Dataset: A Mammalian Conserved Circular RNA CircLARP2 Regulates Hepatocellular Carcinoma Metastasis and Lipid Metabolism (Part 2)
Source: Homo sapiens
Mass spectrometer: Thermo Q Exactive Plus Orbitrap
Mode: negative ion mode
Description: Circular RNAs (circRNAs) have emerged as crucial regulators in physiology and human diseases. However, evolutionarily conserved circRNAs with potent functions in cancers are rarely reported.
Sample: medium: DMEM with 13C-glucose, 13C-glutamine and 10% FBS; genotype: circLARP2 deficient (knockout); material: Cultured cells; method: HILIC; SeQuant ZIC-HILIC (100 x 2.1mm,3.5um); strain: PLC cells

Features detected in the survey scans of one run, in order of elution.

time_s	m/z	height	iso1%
679	772.802	1.9e5	-
679	570.837	1.6e5	-
679	696.877	1.5e5	-
679	288.953	5.0e5	-
679	605.888	3.9e5	-
679	673.875	2.7e5	-
679	784.829	2.9e5	14
679	855.833	1.7e5	-
679	302.968	1.5e5	-
681	134.865	4.6e5	-
684	859.691	9.3e5	55
684	927.679	4.7e5	61
684	995.666	2.3e5	54
684	863.705	1.8e5	55
684	871.732	1.6e5	58
684	217.952	1.6e5	-
684	875.745	1.5e5	54
684	134.047	1.9e5	-
685	148.061	6.0e5	-
685	680.620	1.8e5	49
685	132.868	7.2e5	-
687	123.902	1.7e5	-
687	160.974	2.0e5	-
688	129.976	9.0e5	-
688	334.906	8.1e5	13
688	402.894	7.0e5	-
688	470.881	5.2e5	-
688	132.868	6.6e5	-
688	266.919	4.5e5	-
688	606.856	3.5e5	-
688	674.843	3.2e5	-
688	430.925	2.3e5	-
688	222.841	2.0e5	-
688	312.909	1.6e5	-
688	104.954	4.5e5	-
689	132.942	2.5e5	-
689	362.938	2.2e5	-
690	188.903	1.5e5	-
690	129.976	9.3e5	-
692	132.868	8.8e5	-
692	538.868	5.6e5	18
692	200.859	3.3e5	-
692	284.877	2.8e5	25
692	364.877	2.0e5	-
692	566.900	1.7e5	-
694	199.931	1.6e5	-
694	742.831	2.4e5	-
697	132.868	6.7e5	-
697	636.827	2.2e5	-
697	215.921	2.0e5	-
697	787.846	1.8e5	-
702	601.279	2.6e5	43
704	102.932	9.8e5	-
705	534.295	2.6e5	-
705	737.254	1.6e5	-
707	533.292	6.5e5	-
707	669.267	2.2e5	-
707	798.641	1.9e5	-
707	724.736	1.5e5	-
708	718.716	1.9e5	-
708	694.636	7.5e5	56
708	708.683	6.1e5	70
708	706.676	4.6e5	-
708	712.696	4.2e5	64
708	707.679	3.4e5	-
708	794.629	2.3e5	77
708	684.607	2.2e5	47
708	720.723	2.1e5	72
708	719.719	1.7e5	-
708	132.868	7.8e5	-
708	698.650	5.6e5	59
708	702.663	3.5e5	60
708	780.582	2.9e5	66
708	705.673	2.7e5	-
708	797.638	2.0e5	-
708	716.710	1.9e5	-
708	443.897	1.8e5	-
708	792.623	1.7e5	78
708	784.595	1.6e5	60
708	800.649	1.5e5	64
711	104.954	5.3e5	-
711	223.798	2.1e5	-
714	783.834	1.8e5	-
714	889.827	1.8e5	-
714	851.820	1.5e5	-
715	132.868	7.1e5	-
715	570.837	1.9e5	-
715	996.822	4.7e5	-
715	522.914	4.1e5	-
715	793.864	3.3e5	-
715	234.981	2.9e5	-
715	741.863	2.7e5	-
715	852.817	2.4e5	-
717	113.989	6.2e5	-
717	500.852	2.4e5	-
717	132.942	2.0e5	-
717	809.850	1.7e5	-
717	502.850	1.6e5	-
718	877.837	1.8e5	-
718	331.000	2.2e5	-
718	307.922	1.6e5	-
718	821.840	2.0e5	-
718	855.833	1.6e5	-
719	920.805	2.1e5	-
720	840.789	1.8e5	-
720	772.802	1.7e5	-
720	638.824	1.6e5	-
720	308.916	1.0e6	-
720	116.921	9.3e5	-
720	782.831	9.0e5	-
720	132.868	7.4e5	-
720	170.944	6.0e5	4
720	376.903	5.9e5	-
720	118.030	4.4e5	-
720	298.887	2.5e5	-
720	432.865	2.2e5	-
720	794.865	1.6e5	-
723	102.932	9.3e5	-
723	658.889	2.5e5	-
723	568.840	2.9e5	-
725	102.932	9.6e5	-
725	826.854	3.2e5	-
725	719.858	1.8e5	-
725	764.865	1.6e5	-
727	784.829	3.6e5	-
727	929.839	2.2e5	-
727	579.872	2.0e5	-
727	706.812	1.6e5	-
727	119.947	1.6e5	-
728	116.921	8.7e5	-
728	296.890	3.5e5	-
728	228.902	2.1e5	-
728	704.815	2.4e5	-
728	595.859	1.6e5	-
730	928.835	9.9e5	-
730	657.889	6.5e5	-
730	537.900	6.1e5	10
730	850.819	6.0e5	-
730	861.851	2.8e5	47
730	986.793	2.7e5	-
730	506.930	2.1e5	-
730	726.877	2.0e5	-
730	647.859	1.7e5	-
730	754.883	1.5e5	-
730	116.921	9.3e5	-
730	240.929	8.4e5	-
730	132.868	6.9e5	-
730	560.902	5.4e5	-
730	386.939	3.5e5	-
730	128.950	3.1e5	-
730	139.007	1.5e5	-
730	127.037	1.5e5	-
730	962.829	1.7e5	-
731	753.852	2.4e5	-
731	223.798	1.8e5	-
732	116.921	8.5e5	-
732	787.846	2.5e5	-
736	469.912	6.1e5	-
736	648.853	4.9e5	-
736	918.806	4.3e5	-
736	673.875	3.4e5	-
736	894.842	2.6e5	-
736	696.877	2.2e5	-
736	370.956	2.1e5	-
736	102.932	1.0e6	-
736	116.921	1.0e6	-
736	333.938	8.6e5	-
736	288.953	6.8e5	-
736	580.866	6.6e5	-
736	265.950	6.6e5	-
736	424.928	6.4e5	-
736	492.915	6.3e5	-
736	356.940	5.9e5	-
736	444.890	5.9e5	9
736	401.925	5.8e5	-
736	605.888	5.2e5	-
736	220.965	4.0e5	-
736	263.012	3.4e5	-
736	628.890	3.3e5	-
736	172.941	2.3e5	-
736	438.943	2.1e5	-
736	715.846	2.0e5	-
736	113.981	1.7e5	-
736	574.918	1.9e5	-
738	132.868	7.4e5	-
738	758.866	3.0e5	-
738	136.863	2.0e5	-
738	482.886	1.7e5	-
739	716.841	3.8e5	16
739	398.987	1.8e5	-
739	197.963	3.9e5	-
739	302.968	2.0e5	-
740	223.798	1.6e5	-
741	221.800	1.6e5	-
742	121.029	4.2e5	-
743	131.944	6.8e5	-
743	104.954	4.5e5	-
744	113.989	5.7e5	-
748	102.932	9.0e5	-
748	131.944	6.7e5	-
